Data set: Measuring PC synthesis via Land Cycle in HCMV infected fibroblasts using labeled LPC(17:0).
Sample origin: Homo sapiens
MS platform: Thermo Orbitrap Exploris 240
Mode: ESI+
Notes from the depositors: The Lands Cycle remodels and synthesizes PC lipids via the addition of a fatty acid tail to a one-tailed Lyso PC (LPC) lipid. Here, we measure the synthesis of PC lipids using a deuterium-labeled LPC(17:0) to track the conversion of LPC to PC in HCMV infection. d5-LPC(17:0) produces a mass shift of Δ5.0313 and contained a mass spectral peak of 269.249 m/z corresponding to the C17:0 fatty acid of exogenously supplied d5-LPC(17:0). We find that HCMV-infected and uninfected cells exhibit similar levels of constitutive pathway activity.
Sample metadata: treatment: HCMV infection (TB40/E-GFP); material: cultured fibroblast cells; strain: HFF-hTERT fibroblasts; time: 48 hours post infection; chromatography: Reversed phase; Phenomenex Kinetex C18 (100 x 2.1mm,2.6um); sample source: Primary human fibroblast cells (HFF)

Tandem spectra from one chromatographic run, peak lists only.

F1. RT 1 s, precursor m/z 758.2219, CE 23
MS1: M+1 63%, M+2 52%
299.0616,100% / 429.0881,69% / 503.1065,54% / 355.0698,46% / 281.0511,46% / 359.0282,43% / 415.0363,41% / 239.0946,18% / 202.0775,18% / 149.0449,12% / 221.0849,10% / 341.0171,8% / 167.0554,7% / 225.0427,7% / 295.1031,6% / 369.1236,5% / 736.2330,4% / 459.2562,4% / 430.0916,4% / 265.1812,4% / 115.0214,4% / 300.7695,4%

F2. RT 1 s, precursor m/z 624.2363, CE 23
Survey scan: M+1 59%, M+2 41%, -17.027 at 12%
202.0776,100% / 295.1026,37% / 239.0958,23% / 221.0843,20% / 228.1834,20% / 88.9778,18% / 246.2337,17%

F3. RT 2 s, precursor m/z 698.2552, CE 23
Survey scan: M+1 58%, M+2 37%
202.0776,100% / 239.0950,66% / 221.0850,61% / 295.1036,60% / 369.1225,59% / 624.6433,26% / 131.1552,25% / 551.8132,24% / 175.0751,24% / 122.1445,23% / 216.9968,23% / 498.0251,22% / 347.3828,21%

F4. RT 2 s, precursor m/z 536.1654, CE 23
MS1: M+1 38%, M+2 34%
299.0620,100% / 202.0777,100% / 415.0371,69% / 503.1063,42% / 203.0824,37% / 281.0502,34% / 107.1225,26% / 312.1631,22%

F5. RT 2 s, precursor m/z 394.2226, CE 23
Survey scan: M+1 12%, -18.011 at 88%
202.0777,100% / 242.0216,25% / 277.3066,23% / 79.0665,22% / 176.1313,22% / 102.9090,19%

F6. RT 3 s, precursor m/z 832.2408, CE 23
355.0699,100% / 202.0776,33% / 299.0620,33% / 415.0376,15% / 239.0956,15% / 429.0877,14% / 221.0854,12% / 503.1064,10% / 281.0510,10% / 295.1040,10% / 621.5840,10% / 789.7385,8% / 160.0297,8% / 451.7743,8% / 377.8797,7% / 104.0318,7% / 252.8404,7%

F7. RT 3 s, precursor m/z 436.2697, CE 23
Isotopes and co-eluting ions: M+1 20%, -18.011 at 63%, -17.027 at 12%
202.0776,100% / 235.5453,19% / 139.6360,17% / 169.1369,17% / 109.9817,16% / 52.1460,16% / 252.5481,15% / 173.5802,15%

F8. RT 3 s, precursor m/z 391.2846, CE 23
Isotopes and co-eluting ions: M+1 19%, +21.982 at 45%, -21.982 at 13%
283.9700,100% / 238.2160,90% / 76.9745,88% / 239.1434,86% / 365.9752,85% / 79.0378,84% / 220.9500,81% / 261.0222,81% / 262.9395,80%

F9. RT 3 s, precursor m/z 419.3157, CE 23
72.8851,100% / 121.6391,98% / 148.9641,90% / 87.2122,89% / 112.6162,88% / 53.4843,87% / 140.4579,79%

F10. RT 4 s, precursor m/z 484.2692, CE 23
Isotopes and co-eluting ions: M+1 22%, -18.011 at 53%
484.2753,100% / 100.8900,38% / 435.2682,36% / 379.1617,33% / 70.0958,30%

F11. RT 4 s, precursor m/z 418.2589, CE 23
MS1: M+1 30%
88.9782,100% / 106.9758,83% / 408.9160,78% / 50.9300,73%

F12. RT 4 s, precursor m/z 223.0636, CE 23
223.0637,100% / 141.0505,8%

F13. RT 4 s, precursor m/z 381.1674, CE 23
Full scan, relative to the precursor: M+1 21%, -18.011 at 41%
381.1671,100% / 340.7130,10% / 81.9747,8% / 232.8324,8%

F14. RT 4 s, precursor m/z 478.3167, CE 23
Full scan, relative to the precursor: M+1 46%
396.1167,100% / 79.4884,99% / 71.5410,92% / 399.8023,85%

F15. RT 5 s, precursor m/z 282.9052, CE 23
91.8579,100% / 211.2607,100% / 189.7980,94% / 120.8946,92% / 126.9961,91% / 51.9018,88% / 153.1712,87%

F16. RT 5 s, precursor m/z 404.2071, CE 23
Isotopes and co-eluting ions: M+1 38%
286.7462,100% / 66.0654,91% / 71.0478,91% / 102.2595,87% / 104.4623,87% / 141.4527,85%

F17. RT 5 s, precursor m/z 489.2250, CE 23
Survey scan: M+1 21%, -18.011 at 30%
489.2249,100% / 416.7653,9% / 88.9785,8% / 153.1427,8% / 161.1666,7% / 112.8450,7%

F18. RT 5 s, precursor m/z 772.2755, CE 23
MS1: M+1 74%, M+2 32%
295.1045,100% / 372.0334,89% / 360.1228,86% / 135.8232,85% / 750.6531,81%

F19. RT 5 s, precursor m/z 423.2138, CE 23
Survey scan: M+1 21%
423.2136,100% / 164.8537,10% / 135.9403,9% / 95.0589,9% / 117.1420,9% / 271.2134,8%

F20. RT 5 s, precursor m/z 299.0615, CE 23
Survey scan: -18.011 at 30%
299.0620,100% / 120.0684,36% / 154.1613,33% / 165.8061,33% / 141.0567,33% / 72.9000,32% / 145.0867,32% / 103.0091,30% / 107.9908,29%

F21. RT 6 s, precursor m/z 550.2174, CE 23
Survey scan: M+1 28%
203.9128,100% / 261.1821,99% / 488.7165,99% / 92.9275,92% / 103.0419,91%

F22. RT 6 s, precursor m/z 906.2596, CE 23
429.0881,100% / 355.0723,73% / 239.0954,49% / 847.7416,44% / 299.0611,44% / 532.1827,39% / 363.7897,39% / 314.9971,39% / 109.1438,38% / 253.0892,38% / 337.9517,35% / 129.9384,33%

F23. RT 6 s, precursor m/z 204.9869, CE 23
204.9869,100% / 88.9785,14% / 58.9875,11% / 119.0478,10% / 68.0745,10%

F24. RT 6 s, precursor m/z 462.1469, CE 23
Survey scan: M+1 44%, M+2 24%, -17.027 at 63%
342.2315,100% / 271.0669,92% / 189.1731,88% / 431.8272,82% / 91.9355,81%

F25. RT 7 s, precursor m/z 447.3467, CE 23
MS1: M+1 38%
202.0657,100% / 429.1474,72% / 88.9779,66% / 187.0155,60% / 297.0854,59% / 203.0704,59% / 200.8750,57% / 273.7243,57% / 131.0364,56% / 354.7867,56% / 181.9084,55% / 133.9728,54%

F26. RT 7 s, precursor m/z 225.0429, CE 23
225.0427,100% / 202.0889,44% / 221.8835,24% / 221.9609,19%

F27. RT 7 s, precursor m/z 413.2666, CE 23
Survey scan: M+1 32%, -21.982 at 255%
413.2660,100% / 88.9783,17% / 314.8217,16% / 110.1067,16% / 350.3369,16% / 87.0135,15% / 276.3337,15% / 138.1094,14% / 302.9893,13%

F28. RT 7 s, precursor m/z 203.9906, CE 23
203.9905,100% / 88.9782,21% / 104.0524,17% / 113.1266,17% / 98.0475,16% / 135.0395,15%

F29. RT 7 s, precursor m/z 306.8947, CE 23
259.8022,100% / 144.1074,94% / 271.3152,91% / 219.0282,85%

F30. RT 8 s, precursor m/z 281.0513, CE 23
281.0514,100% / 257.0433,38% / 112.8890,37% / 148.1917,34% / 124.8642,34% / 214.2710,30% / 123.0277,28%

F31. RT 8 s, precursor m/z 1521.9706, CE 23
1521.9711,100% / 1061.5044,14% / 944.0004,14% / 719.2209,14% / 247.5200,14% / 218.0857,13% / 202.2029,12% / 630.8883,12%

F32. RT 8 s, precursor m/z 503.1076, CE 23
299.0620,100% / 415.0365,75% / 149.0450,30% / 167.0556,30% / 281.0518,29% / 54.9927,22%

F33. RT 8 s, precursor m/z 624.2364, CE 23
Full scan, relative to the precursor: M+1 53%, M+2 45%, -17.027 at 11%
241.8170,100% / 199.0720,94% / 169.0385,91% / 227.1711,86% / 161.0231,85% / 225.0883,84% / 142.9715,82% / 471.2503,77%

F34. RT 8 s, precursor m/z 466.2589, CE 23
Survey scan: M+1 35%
160.9742,100% / 212.8908,97% / 277.8429,96% / 235.9332,95% / 51.9783,94% / 112.8395,92% / 61.9121,86% / 106.9367,84%

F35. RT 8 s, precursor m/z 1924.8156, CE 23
1674.9492,100% / 169.1960,99% / 182.5707,94% / 435.5428,91% / 176.8646,91% / 201.8032,89% / 464.6752,88% / 253.9860,85% / 253.0138,85% / 328.4486,84% / 346.2475,80%

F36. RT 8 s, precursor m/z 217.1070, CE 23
217.1064,100% / 155.0705,38% / 202.0889,36% / 89.0601,26% / 92.0380,21% / 128.9800,20% / 64.0682,19%

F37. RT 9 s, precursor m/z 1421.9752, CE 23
1421.9779,100% / 1023.2645,17% / 268.7756,16% / 260.2218,16% / 1158.2662,15% / 815.8704,14% / 336.1090,14% / 254.0804,13% / 563.4966,13%

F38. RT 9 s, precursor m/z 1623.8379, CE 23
423.2880,100% / 1437.3965,85% / 393.8051,74%

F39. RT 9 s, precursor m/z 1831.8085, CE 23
603.5001,100% / 771.9364,91% / 378.7577,86% / 724.7338,86% / 725.3403,85% / 159.1939,82% / 909.1499,79% / 464.6270,77%

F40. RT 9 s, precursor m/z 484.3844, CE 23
329.6710,100% / 164.8800,88% / 119.0773,78% / 298.8587,77% / 203.1941,71% / 193.7919,68%

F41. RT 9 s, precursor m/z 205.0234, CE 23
205.0226,100% / 88.9780,18% / 134.9900,12% / 74.0097,11% / 106.8543,11% / 59.0784,11% / 169.9171,10%

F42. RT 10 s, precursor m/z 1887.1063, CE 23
202.0887,100% / 1453.1942,75% / 614.2650,72% / 1263.5085,71% / 704.7315,68% / 289.9346,64% / 229.3069,61% / 1613.6035,61% / 931.3748,60% / 605.7020,60% / 261.6844,58% / 290.6098,58% / 268.4742,57% / 736.8077,56% / 226.7113,54% / 220.0336,53%

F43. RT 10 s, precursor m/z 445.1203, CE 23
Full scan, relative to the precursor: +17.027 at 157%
359.0285,100% / 202.0655,77% / 384.0359,45% / 63.5400,42% / 89.6733,41% / 158.7162,37% / 135.6255,36%

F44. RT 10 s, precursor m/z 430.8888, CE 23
361.0269,100% / 360.0276,79% / 419.7287,56% / 57.0364,52% / 150.1685,50% / 168.8782,49% / 219.9871,46% / 148.1745,46% / 148.8666,45% / 106.1281,43%

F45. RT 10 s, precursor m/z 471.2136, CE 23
471.2161,100% / 95.8942,21% / 283.8795,19% / 124.9196,18% / 304.7930,18% / 56.0174,18% / 151.0491,17% / 348.6777,17% / 401.8836,16%

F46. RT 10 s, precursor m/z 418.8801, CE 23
173.3390,100% / 92.3928,99% / 117.3353,98% / 82.5680,98% / 134.1263,97% / 53.1296,95% / 61.4491,94% / 237.2737,93% / 86.7945,92% / 58.3553,87% / 60.1423,81%

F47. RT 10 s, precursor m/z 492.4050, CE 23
223.9300,100% / 361.6885,96% / 286.9023,95% / 205.2167,93% / 148.8730,93% / 295.0703,89% / 88.0184,83% / 84.0265,83% / 296.7382,83%

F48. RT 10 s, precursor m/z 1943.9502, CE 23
164.4861,100% / 647.6366,90% / 742.6424,88% / 255.4279,75%

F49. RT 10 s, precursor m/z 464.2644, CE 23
85.9692,100% / 86.0586,92% / 123.0577,89% / 151.0013,88% / 249.7214,88% / 228.7614,87% / 249.9779,86% / 115.1006,86% / 82.0314,85% / 205.9875,84%

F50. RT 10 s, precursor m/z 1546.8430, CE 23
1280.3959,100% / 725.0286,94% / 216.4012,94% / 798.3624,94% / 844.3512,93% / 599.5404,91% / 202.4086,86% / 540.2010,84% / 382.6818,81% / 432.5573,81% / 412.0363,79%

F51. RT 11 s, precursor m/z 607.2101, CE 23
192.3191,100% / 67.3071,89% / 114.4095,88% / 557.4031,80% / 87.8079,79% / 72.3519,77% / 64.2972,76% / 68.9370,76% / 70.3718,70% / 94.2273,67%

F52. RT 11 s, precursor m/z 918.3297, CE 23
858.8272,100% / 107.9669,99% / 163.8141,95% / 684.9656,94% / 622.5528,89% / 149.9292,87% / 165.9483,82% / 358.8909,81% / 165.9200,76%

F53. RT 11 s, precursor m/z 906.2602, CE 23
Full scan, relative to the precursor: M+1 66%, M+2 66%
229.8192,100% / 494.9499,99% / 312.2995,94% / 155.1232,84% / 429.0870,83% / 383.0701,81% / 179.0209,81% / 173.1332,78%

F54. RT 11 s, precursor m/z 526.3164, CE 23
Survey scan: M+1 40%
88.9780,100% / 325.0660,63% / 166.8130,62% / 479.7270,61% / 193.8587,60% / 365.7221,60% / 127.8535,54%

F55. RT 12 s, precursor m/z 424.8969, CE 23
404.0264,100% / 59.9411,94% / 159.0264,90% / 165.0649,84% / 96.0004,83%

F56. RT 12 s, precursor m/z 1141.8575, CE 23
472.4490,100% / 968.5741,94% / 170.1380,93% / 285.9339,88% / 132.9012,88% / 154.8224,87%

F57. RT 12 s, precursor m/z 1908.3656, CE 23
1056.1792,100% / 205.9649,94% / 1644.2615,92% / 318.7789,86% / 642.6405,86% / 190.8456,85% / 1244.0259,84% / 530.2399,84% / 254.4648,80% / 1481.7952,80% / 153.6758,80% / 383.6014,77% / 301.9408,75% / 188.0407,73%

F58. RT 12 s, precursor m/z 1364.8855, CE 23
869.6577,100% / 1122.5100,97% / 1148.2113,97% / 230.9278,95% / 165.1272,94% / 475.7473,85%

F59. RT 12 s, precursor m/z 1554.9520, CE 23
1494.4130,100% / 524.9744,96% / 1192.5664,96% / 637.1441,93% / 477.7760,91% / 1322.4630,90% / 291.6433,88% / 289.6558,88% / 161.7535,88% / 514.7332,87% / 759.0077,85% / 483.5359,80%

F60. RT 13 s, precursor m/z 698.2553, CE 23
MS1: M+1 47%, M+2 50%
295.1027,100% / 369.1231,92% / 239.0959,77% / 221.0837,61% / 350.0586,48% / 368.7335,41%

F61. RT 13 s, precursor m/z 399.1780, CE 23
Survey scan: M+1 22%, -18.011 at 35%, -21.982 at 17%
399.1776,100% / 366.5927,3% / 140.3673,3% / 147.7650,3% / 198.3095,3% / 69.5680,3% / 154.8465,2% / 92.6426,2% / 173.2677,2% / 140.6200,2% / 146.3179,2% / 94.7740,2% / 56.7857,2% / 53.0531,2% / 67.4643,2%

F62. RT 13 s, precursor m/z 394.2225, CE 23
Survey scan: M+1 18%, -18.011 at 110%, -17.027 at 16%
99.9714,100% / 60.9792,98% / 108.1474,96%

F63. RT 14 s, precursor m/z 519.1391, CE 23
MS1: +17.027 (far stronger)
299.0624,100% / 202.0655,94% / 415.0364,64% / 138.9958,56% / 331.1994,54% / 188.0239,53% / 285.9842,52% / 128.8508,50%
